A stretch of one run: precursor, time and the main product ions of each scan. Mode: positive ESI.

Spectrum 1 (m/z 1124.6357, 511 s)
"120.081","99"
"217.134","107"
"245.129","72"
"342.181","120"
"455.266","158"
"472.292","89"
"583.324","301"
"781.461","353"
"926.499","790"
"1124.636","1000"

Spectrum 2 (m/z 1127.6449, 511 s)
"120.081","52"
"584.328","88"
"585.330","81"
"782.464","70"
"783.467","119"
"784.470","102"
"927.502","62"
"928.505","240"
"929.508","444"
"1127.645","1000"

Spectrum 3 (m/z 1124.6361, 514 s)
"120.081","79"
"217.134","86"
"342.181","98"
"455.266","131"
"472.292","68"
"583.324","246"
"781.461","308"
"827.430","73"
"926.499","678"
"1124.635","1000"

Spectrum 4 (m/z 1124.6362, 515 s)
"120.081","141"
"217.134","136"
"342.181","137"
"584.328","286"
"585.330","169"
"782.464","233"
"783.467","303"
"829.436","211"
"927.502","415"
"928.505","1000"

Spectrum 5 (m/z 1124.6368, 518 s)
"217.134","105"
"245.129","91"
"342.181","104"
"455.266","142"
"583.325","261"
"781.461","173"
"827.430","314"
"880.530","222"
"926.499","405"
"1124.637","1000"

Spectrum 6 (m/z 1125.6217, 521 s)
"120.081","93"
"217.133","102"
"342.181","85"
"427.270","80"
"455.266","108"
"556.313","81"
"584.308","243"
"782.445","244"
"927.484","655"
"1125.622","1000"

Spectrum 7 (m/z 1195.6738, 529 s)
"120.081","66"
"217.134","59"
"342.182","65"
"455.265","95"
"472.292","54"
"583.325","171"
"724.441","53"
"852.499","250"
"926.499","349"
"1195.673","1000"

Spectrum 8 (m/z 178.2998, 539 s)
"56.900","523"
"61.932","506"
"98.984","611"
"121.924","430"
"136.949","465"
"159.964","1000"
"168.075","463"

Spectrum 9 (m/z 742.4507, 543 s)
"127.087","92"
"155.082","113"
"183.150","262"
"211.145","247"
"231.172","95"
"324.230","93"
"441.310","350"
"512.290","135"
"625.375","329"
"742.454","1000"

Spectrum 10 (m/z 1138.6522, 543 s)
"217.133","72"
"245.128","65"
"342.181","83"
"455.265","136"
"583.324","208"
"827.430","365"
"894.545","247"
"924.416","87"
"940.514","144"
"1138.651","1000"

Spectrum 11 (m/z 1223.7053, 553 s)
"148.079","360"
"148.084","352"
"148.089","251"
"455.265","251"
"583.324","255"
"584.328","340"
"880.527","342"
"881.532","555"
"926.499","267"
"927.501","1000"

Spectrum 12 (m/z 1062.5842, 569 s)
"308.197","113"
"409.245","142"
"519.293","130"
"537.303","248"
"620.340","139"
"638.351","613"
"834.472","114"
"848.452","533"
"852.483","1000"
"1044.573","160"

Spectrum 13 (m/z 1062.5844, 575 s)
"308.197","114"
"409.245","146"
"519.293","143"
"537.303","224"
"620.340","150"
"638.351","599"
"834.472","118"
"848.451","576"
"852.482","1000"
"1044.572","166"

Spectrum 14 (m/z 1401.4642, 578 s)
"148.079","224"
"564.135","210"
"975.312","212"
"976.402","337"
"1056.366","173"
"1073.288","244"
"1074.379","1000"
"1154.344","183"
"1172.357","734"
"1401.460","197"

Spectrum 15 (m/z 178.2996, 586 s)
"81.909","287"
"98.984","426"
"153.817","375"
"159.964","1000"

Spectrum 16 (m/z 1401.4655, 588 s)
"862.226","151"
"958.394","151"
"975.311","267"
"976.403","285"
"1056.366","139"
"1073.286","291"
"1074.380","1000"
"1154.345","164"
"1172.357","611"
"1401.459","255"

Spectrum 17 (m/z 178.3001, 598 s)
"50.008","463"
"90.925","447"
"98.947","584"
"98.984","813"
"144.892","462"
"159.964","1000"

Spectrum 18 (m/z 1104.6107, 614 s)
"344.182","168"
"436.076","124"
"467.141","179"
"663.095","128"
"776.178","358"
"875.247","278"
"948.481","134"
"990.544","835"
"991.046","1000"
"1104.609","474"

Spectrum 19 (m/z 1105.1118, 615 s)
"308.198","48"
"344.182","132"
"819.459","71"
"933.023","61"
"948.480","76"
"949.484","66"
"990.545","127"
"991.047","1000"
"991.548","582"
"1105.111","324"

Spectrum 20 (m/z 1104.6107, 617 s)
"344.182","169"
"436.076","105"
"467.141","210"
"663.095","113"
"776.179","373"
"875.248","271"
"948.480","150"
"990.544","883"
"991.046","1000"
"1104.609","487"

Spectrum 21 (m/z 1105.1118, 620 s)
"344.182","115"
"777.183","73"
"819.459","111"
"876.251","71"
"948.481","74"
"949.483","88"
"990.546","97"
"991.046","1000"
"991.548","671"
"1105.110","326"

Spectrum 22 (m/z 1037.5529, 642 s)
"239.139","144"
"283.129","313"
"380.182","296"
"576.304","169"
"594.314","263"
"704.362","146"
"779.430","371"
"823.420","1000"
"975.551","174"
"1019.542","144"

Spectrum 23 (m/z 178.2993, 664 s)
"50.947","342"
"50.999","359"
"67.967","349"
"71.910","368"
"87.020","317"
"98.984","630"
"108.998","326"
"119.049","396"
"134.096","340"
"159.964","1000"

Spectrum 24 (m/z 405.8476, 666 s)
"70.065","494"
"147.077","205"
"244.129","234"
"256.942","186"
"266.913","193"
"307.870","200"
"314.024","194"
"325.880","233"
"328.867","267"
"405.847","1000"

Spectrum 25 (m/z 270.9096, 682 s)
"57.070","91"
"72.081","36"
"148.077","50"
"148.082","54"
"148.088","41"
"183.174","49"
"209.907","49"
"240.232","1000"
"247.893","44"
"254.248","145"

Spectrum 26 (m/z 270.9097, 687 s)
"57.070","58"
"148.078","87"
"148.084","82"
"148.089","54"
"209.907","84"
"218.913","66"
"232.888","49"
"240.232","1000"
"247.894","48"
"254.248","144"

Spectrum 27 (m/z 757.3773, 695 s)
"148.072","49"
"148.077","99"
"148.083","98"
"148.089","68"
"148.094","58"
"199.108","112"
"227.103","272"
"229.118","57"
"267.134","139"
"344.182","1000"

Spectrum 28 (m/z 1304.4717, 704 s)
"230.114","164"
"538.215","163"
"636.192","149"
"649.247","524"
"765.234","418"
"863.211","405"
"878.319","315"
"976.295","1000"
"977.386","505"
"1075.363","605"

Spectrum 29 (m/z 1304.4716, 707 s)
"538.215","225"
"636.192","167"
"649.247","327"
"667.258","356"
"765.234","362"
"863.212","537"
"878.318","256"
"976.296","1000"
"977.388","461"
"1075.364","563"

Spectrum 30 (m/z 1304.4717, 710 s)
"381.177","142"
"538.215","185"
"649.247","198"
"667.257","481"
"765.234","367"
"863.211","462"
"878.319","212"
"976.295","1000"
"977.387","414"
"1075.363","568"

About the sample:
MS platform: Orbitrap Fusion Lumos
Preparation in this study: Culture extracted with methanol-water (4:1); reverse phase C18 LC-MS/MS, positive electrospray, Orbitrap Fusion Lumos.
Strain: BL21(DE3)
Material: bacterial culture
Bile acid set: conjugated (TG)
Extract: methanol-water (4:1)
Method: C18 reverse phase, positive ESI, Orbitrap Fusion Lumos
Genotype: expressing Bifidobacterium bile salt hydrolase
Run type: medium control
Title: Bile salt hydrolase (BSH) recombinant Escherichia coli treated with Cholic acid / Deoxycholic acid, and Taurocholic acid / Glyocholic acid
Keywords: Escherichia coli BL21 (DE3), Cholic Acid, Deoxycholic Acid, Taurochloric acid, Glyococholic acid, Bile salt hydrolase
